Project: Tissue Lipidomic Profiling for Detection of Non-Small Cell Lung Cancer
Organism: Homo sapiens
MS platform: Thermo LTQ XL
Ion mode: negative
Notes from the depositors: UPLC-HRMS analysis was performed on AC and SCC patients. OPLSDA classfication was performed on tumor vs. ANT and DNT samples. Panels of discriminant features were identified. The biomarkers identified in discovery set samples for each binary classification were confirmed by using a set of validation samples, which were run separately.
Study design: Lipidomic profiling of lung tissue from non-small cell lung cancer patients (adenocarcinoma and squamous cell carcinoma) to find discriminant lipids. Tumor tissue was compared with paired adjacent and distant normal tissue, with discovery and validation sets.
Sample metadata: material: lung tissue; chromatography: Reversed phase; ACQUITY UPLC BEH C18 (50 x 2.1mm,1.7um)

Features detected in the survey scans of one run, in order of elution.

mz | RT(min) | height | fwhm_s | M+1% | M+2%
212.910 | 0.28 | 4.3e4 | 12 | - | -
125.899 | 0.31 | 7.8e4 | 12 | - | -
144.922 | 0.34 | 3.6e4 | 14 | - | -
293.175 | 0.38 | 4.9e5 | 7 | - | -
115.919 | 0.38 | 2.3e5 | 14 | - | -
158.974 | 0.38 | 1.8e5 | 7 | - | -
265.147 | 0.38 | 8.8e4 | 7 | - | -
116.927 | 0.38 | 6.4e4 | 16 | - | -
221.154 | 0.38 | 5.5e4 | 7 | - | -
503.161 | 0.45 | 3.5e5 | 23 | - | -
1187.574 | 0.45 | 3.2e5 | 15 | - | -
371.815 | 0.48 | 5.4e5 | 7 | - | -
172.024 | 0.48 | 5.3e5 | 16 | - | -
299.880 | 0.48 | 4.7e5 | 7 | - | -
212.838 | 0.48 | 4.7e5 | 9 | - | -
228.812 | 0.48 | 4.3e5 | 9 | - | -
372.819 | 0.48 | 4.0e5 | 9 | - | -
310.777 | 0.48 | 3.7e5 | 11 | - | -
290.855 | 0.48 | 3.6e5 | 11 | - | -
172.940 | 0.48 | 3.3e5 | 21 | - | -
222.867 | 0.48 | 3.2e5 | 9 | - | -
387.114 | 0.48 | 3.1e5 | 14 | - | -
149.044 | 0.48 | 2.8e5 | 21 | - | -
372.983 | 0.48 | 2.7e5 | 13 | - | -
309.908 | 0.48 | 2.1e5 | 11 | - | -
211.970 | 0.50 | 5.4e5 | 16 | - | -
127.036 | 0.50 | 5.4e5 | 15 | - | -
243.957 | 0.50 | 5.4e5 | 14 | - | -
240.009 | 0.50 | 5.2e5 | 5 | - | -
302.746 | 0.50 | 5.1e5 | 11 | - | -
252.945 | 0.50 | 4.9e5 | 9 | - | -
154.879 | 0.50 | 4.9e5 | 9 | - | -
236.844 | 0.50 | 4.6e5 | 11 | - | -
323.098 | 0.50 | 4.4e5 | 11 | - | -
205.034 | 0.50 | 4.4e5 | 12 | - | -
357.877 | 0.50 | 4.3e5 | 9 | - | -
298.751 | 0.50 | 4.1e5 | 11 | - | -
315.024 | 0.50 | 3.6e5 | 14 | - | -
341.903 | 0.50 | 3.6e5 | 9 | - | -
239.076 | 0.50 | 3.5e5 | 11 | - | -
162.911 | 0.50 | 3.2e5 | 11 | - | -
306.829 | 0.50 | 3.0e5 | 9 | - | -
297.883 | 0.50 | 2.9e5 | 7 | - | -
388.957 | 0.50 | 2.8e5 | 11 | - | -
237.061 | 0.50 | 2.7e5 | 12 | - | -
183.004 | 0.50 | 2.5e5 | 11 | - | -
340.916 | 0.54 | 5.3e5 | 11 | - | -
244.025 | 0.54 | 5.1e5 | 14 | - | -
246.873 | 0.54 | 4.5e5 | 13 | - | -
359.109 | 0.54 | 4.5e5 | 12 | - | -
164.953 | 0.54 | 4.4e5 | 11 | - | -
260.057 | 0.54 | 4.3e5 | 8 | - | -
298.931 | 0.54 | 3.9e5 | 11 | - | -
238.024 | 0.54 | 3.9e5 | 12 | - | -
143.034 | 0.54 | 3.7e5 | 19 | - | -
227.076 | 0.54 | 3.6e5 | 12 | - | -
309.947 | 0.54 | 3.6e5 | 16 | - | -
330.887 | 0.54 | 3.5e5 | 11 | - | -
383.841 | 0.54 | 3.3e5 | 9 | - | -
132.011 | 0.54 | 3.2e5 | 18 | - | -
307.912 | 0.54 | 3.1e5 | 11 | - | -
174.001 | 0.54 | 3.1e5 | 11 | - | -
548.088 | 0.54 | 3.0e5 | 12 | - | -
292.058 | 0.54 | 2.9e5 | 13 | - | -
131.033 | 0.54 | 2.8e5 | 16 | - | -
593.193 | 0.54 | 2.7e5 | 20 | - | -
219.977 | 0.54 | 2.4e5 | 16 | - | -
269.025 | 0.57 | 5.2e5 | 11 | - | -
322.892 | 0.57 | 5.1e5 | 20 | - | -
421.148 | 0.57 | 4.9e5 | 15 | - | -
272.929 | 0.57 | 4.9e5 | 9 | - | -
350.945 | 0.57 | 4.9e5 | 11 | - | -
366.919 | 0.57 | 4.5e5 | 11 | - | -
368.976 | 0.57 | 4.4e5 | 11 | - | -
301.916 | 0.57 | 4.2e5 | 13 | - | -
217.052 | 0.57 | 4.2e5 | 11 | - | -
314.861 | 0.57 | 4.0e5 | 11 | - | -
293.973 | 0.57 | 4.0e5 | 16 | - | -
356.121 | 0.57 | 3.7e5 | 14 | - | -
318.809 | 0.57 | 3.2e5 | 7 | - | -
380.851 | 0.57 | 2.9e5 | 9 | - | -
329.114 | 0.57 | 2.9e5 | 11 | - | -
376.947 | 0.57 | 2.8e5 | 11 | - | -
448.838 | 0.57 | 2.7e5 | 13 | - | -
227.944 | 0.57 | 2.6e5 | 14 | - | -
337.012 | 0.57 | 2.4e5 | 8 | - | -
116.070 | 0.60 | 5.4e5 | 16 | - | -
221.999 | 0.60 | 5.2e5 | 13 | - | -
335.060 | 0.60 | 5.2e5 | 16 | - | -
276.085 | 0.60 | 5.1e5 | 10 | - | -
196.021 | 0.60 | 4.4e5 | 14 | - | -
341.108 | 0.60 | 4.3e5 | 18 | - | -
176.008 | 0.60 | 4.3e5 | 14 | - | -
498.929 | 0.60 | 4.1e5 | 11 | - | -
152.034 | 0.60 | 4.1e5 | 15 | - | -
189.988 | 0.60 | 3.7e5 | 18 | - | -
151.039 | 0.60 | 3.6e5 | 15 | - | -
118.929 | 0.60 | 3.6e5 | 13 | - | -
247.062 | 0.60 | 3.5e5 | 13 | - | -
308.960 | 0.60 | 2.9e5 | 11 | - | -
